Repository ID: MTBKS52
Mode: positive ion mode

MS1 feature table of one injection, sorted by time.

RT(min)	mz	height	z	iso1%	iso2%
2.99	128.950	3.9e1	-	-	-
3.00	374.300	2.6e1	-	-	-
3.02	146.062	3.7e1	-	-	-
3.03	261.129	2.0e1	-	-	-
3.04	130.968	5.4e1	-	-	-
3.04	584.213	4.4e1	-	-	-
3.07	206.044	3.5e1	-	-	-
3.07	757.175	3.5e1	-	-	-
3.08	253.119	5.9e1	-	-	-
3.08	186.960	2.6e1	-	-	-
3.09	158.963	8.9e1	-	-	-
3.12	135.101	1.8e1	-	-	-
3.16	111.020	2.5e1	-	-	-
3.18	223.109	3.7e1	-	-	-
3.19	206.101	7.3e1	-	-	-
3.19	159.090	2.3e1	-	-	-
3.20	700.156	3.6e1	-	-	-
3.20	209.088	2.9e1	-	-	-
3.22	353.088	7.4e1	-	-	-
3.22	483.043	5.8e1	-	-	-
3.22	231.060	3.1e1	-	-	-
3.22	165.056	2.5e1	-	-	-
3.22	140.045	2.5e1	-	-	-
3.23	411.088	4.9e1	-	-	-
3.23	206.096	1.8e1	-	-	-
3.24	237.124	7.2e1	-	-	-
3.26	743.192	2.5e1	-	-	-
3.28	332.189	2.4e1	-	-	-
3.29	141.957	3.7e1	-	-	-
3.31	277.119	4.6e1	-	-	-
3.32	171.063	4.9e1	-	-	-
3.32	170.058	3.0e1	-	-	-
3.32	195.061	2.5e1	-	-	-
3.33	169.051	2.1e1	-	-	-
3.35	727.209	1.9e1	-	-	-
3.37	361.106	1.6e1	-	-	-
3.38	114.086	3.1e1	-	-	-
3.38	524.738	2.4e1	-	-	-
3.39	190.051	3.0e1	-	-	-
3.40	599.158	7.4e1	-	-	-
3.40	568.116	4.1e1	-	-	-
3.41	186.961	2.2e1	-	-	-
3.42	295.163	3.0e1	-	-	-
3.42	128.953	5.0e1	-	-	-
3.49	113.965	5.5e1	-	-	-
3.50	130.967	6.0e1	-	-	-
3.50	141.960	3.6e1	-	-	-
3.50	583.167	3.5e1	-	-	-
3.52	111.019	3.1e1	-	-	-
3.52	259.110	2.3e1	-	-	-
3.54	594.806	6.9e1	-	-	-
3.55	743.208	8.3e1	-	-	-
3.55	325.147	6.2e1	-	-	-
3.55	233.982	4.6e1	-	-	-
3.56	127.074	8.8e1	-	-	-
3.56	457.109	7.5e1	-	-	-
3.56	263.143	1.9e1	-	-	-
3.58	147.044	2.8e1	-	-	-
3.59	377.179	3.9e1	-	-	-
3.60	1214.204	8.3e1	1	113	-
3.60	603.129	8.1e1	-	-	-
3.60	608.600	5.8e1	-	-	-
3.60	634.066	5.3e1	-	-	-
3.60	635.065	4.1e1	-	-	-
3.60	585.543	2.0e1	-	-	-
3.61	607.603	8.4e1	2	94	-
3.61	597.150	5.3e1	-	-	-
3.61	338.547	2.5e1	2	64	-
3.62	693.079	7.4e1	-	-	-
3.62	427.151	4.1e1	-	-	-
3.62	495.289	2.6e1	-	-	-
3.63	436.174	7.5e1	-	-	-
3.67	293.116	7.3e1	-	-	-
3.67	444.211	6.3e1	-	-	-
3.70	147.047	5.4e1	-	-	-
3.70	773.206	5.9e1	1	41	-
3.70	616.257	4.3e1	-	-	-
3.71	255.123	3.9e1	-	-	-
3.72	186.958	3.3e1	-	-	-
3.75	406.171	5.2e1	-	-	-
3.76	128.949	4.6e1	-	-	-
3.78	743.194	6.2e1	-	-	-
3.78	209.119	2.1e1	-	-	-
3.79	597.151	7.8e1	-	-	-
3.80	1216.205	3.4e1	-	-	-
3.81	680.067	7.8e1	-	-	-
3.81	423.175	6.4e1	-	-	-
3.81	318.201	4.5e1	-	-	-
3.81	1743.409	3.3e1	-	-	-
3.81	581.719	2.5e1	-	-	-
3.82	111.020	2.4e1	-	-	-
3.83	207.068	4.2e1	-	-	-
3.84	473.249	5.3e1	-	-	-
3.84	388.351	1.6e1	-	-	-
3.85	406.162	8.0e1	-	-	-
3.85	597.142	6.3e1	-	-	-
3.85	583.534	3.5e1	-	-	-
3.85	461.102	2.8e1	-	-	-
3.85	186.954	2.4e1	-	-	-
3.85	906.221	1.7e1	-	-	-
3.86	608.099	7.3e1	1	50	28
3.86	1214.209	7.2e1	1	115	-
3.86	635.072	6.8e1	-	-	-
3.86	582.667	3.4e1	-	-	-
3.86	604.137	3.1e1	-	-	-
3.86	338.546	2.7e1	-	-	-
3.86	675.095	2.3e1	-	-	-
3.86	1741.417	8.0e1	-	-	-
3.86	1743.430	3.7e1	-	-	-
3.87	1725.440	7.8e1	-	-	-
3.87	1199.224	6.0e1	-	-	-
3.87	225.147	2.2e1	-	-	-
3.88	1709.453	5.5e1	-	-	-
3.88	1147.297	5.2e1	-	-	-
3.88	302.212	1.9e1	-	-	-
3.89	587.135	7.8e1	-	-	-
3.89	1693.440	3.7e1	-	-	-
3.89	1131.298	2.3e1	-	-	-
3.89	626.163	2.0e1	-	-	-
3.90	304.013	2.7e1	-	-	-
3.91	177.054	3.1e1	-	-	-
3.92	385.130	7.1e1	-	-	-
3.92	524.159	5.5e1	-	-	-
3.92	1223.324	7.6e1	-	-	-
3.92	627.152	6.4e1	-	-	-
3.92	666.079	5.7e1	-	-	-
3.92	1276.235	5.6e1	1	84	43
3.93	447.098	5.7e1	-	-	-
3.93	667.096	5.5e1	-	-	-
3.93	1885.391	3.4e1	-	-	-
3.94	1272.212	1.9e1	-	-	-
3.95	333.035	2.5e1	-	-	-
3.95	179.070	2.1e1	-	-	-
3.96	787.202	5.9e1	-	-	-
3.96	625.144	2.9e1	-	-	-
3.97	727.214	6.4e1	-	-	-
3.98	635.301	2.1e1	-	-	-
3.99	130.966	5.4e1	-	-	-
3.99	341.139	3.7e1	-	-	-
3.99	334.145	2.7e1	-	-	-
4.00	582.150	7.2e1	-	-	-
4.00	128.952	4.3e1	-	-	-
4.01	141.959	3.7e1	-	-	-
4.01	632.641	1.9e1	-	-	-
4.02	355.069	4.4e1	-	-	-
4.02	207.136	3.5e1	-	-	-
4.03	417.232	2.8e1	-	-	-
4.03	272.113	6.9e1	-	-	-
4.03	111.018	2.4e1	-	-	-
4.04	561.039	4.6e1	-	-	-
4.04	661.312	2.7e1	-	-	-
4.05	451.120	8.0e1	-	-	-
4.05	587.135	7.6e1	-	-	-
4.05	186.962	2.8e1	-	-	-
4.06	1129.299	4.8e1	-	-	-
4.07	957.136	6.7e1	-	-	-
4.07	956.132	6.7e1	-	-	-
4.07	1295.202	4.5e1	-	-	-
4.07	1294.196	3.4e1	-	-	-
4.08	566.663	3.1e1	-	-	-
4.08	678.138	8.0e1	-	-	-
4.08	1071.124	5.1e1	-	-	-
4.08	361.057	3.6e1	-	-	-
4.08	1015.187	2.2e1	-	-	-
4.09	434.014	8.6e1	-	-	-
4.09	699.117	6.6e1	-	-	-
4.09	293.066	6.2e1	-	-	-
4.09	732.047	6.1e1	-	-	-
4.09	304.173	4.3e1	-	-	-
4.09	735.046	2.8e1	-	-	-
4.11	613.157	2.4e1	-	-	-
4.12	471.090	5.3e1	-	-	-
4.12	481.095	4.0e1	-	-	-
4.13	151.039	8.1e1	-	-	-
4.13	447.095	6.5e1	-	-	-
4.14	177.111	2.4e1	-	-	-
4.15	773.184	7.7e1	-	-	-
4.15	1152.291	3.6e1	1	44	-
4.15	330.548	2.2e1	-	-	-
4.16	619.079	6.6e1	-	-	-
4.16	664.078	5.1e1	-	-	-
4.16	591.609	4.5e1	-	-	-
4.16	445.118	4.1e1	-	-	-
4.16	956.142	3.7e1	-	-	-
4.17	303.141	8.9e1	-	-	-
4.17	592.111	7.5e1	-	-	-
4.17	1748.361	2.8e1	-	-	-
4.17	660.091	1.6e1	-	-	-
4.19	181.050	7.7e1	-	-	-
4.21	484.234	2.2e1	-	-	-
4.22	757.215	7.5e1	1	39	-
4.22	634.224	6.2e1	-	-	-
4.22	141.961	3.6e1	-	-	-
4.22	598.171	2.8e1	-	-	-
4.22	577.158	2.0e1	-	-	-
4.23	177.055	2.0e1	-	-	-
4.25	235.551	8.3e1	-	-	-
4.25	237.190	6.9e1	-	-	-
4.25	169.050	3.3e1	-	-	-
4.25	481.130	3.2e1	-	-	-
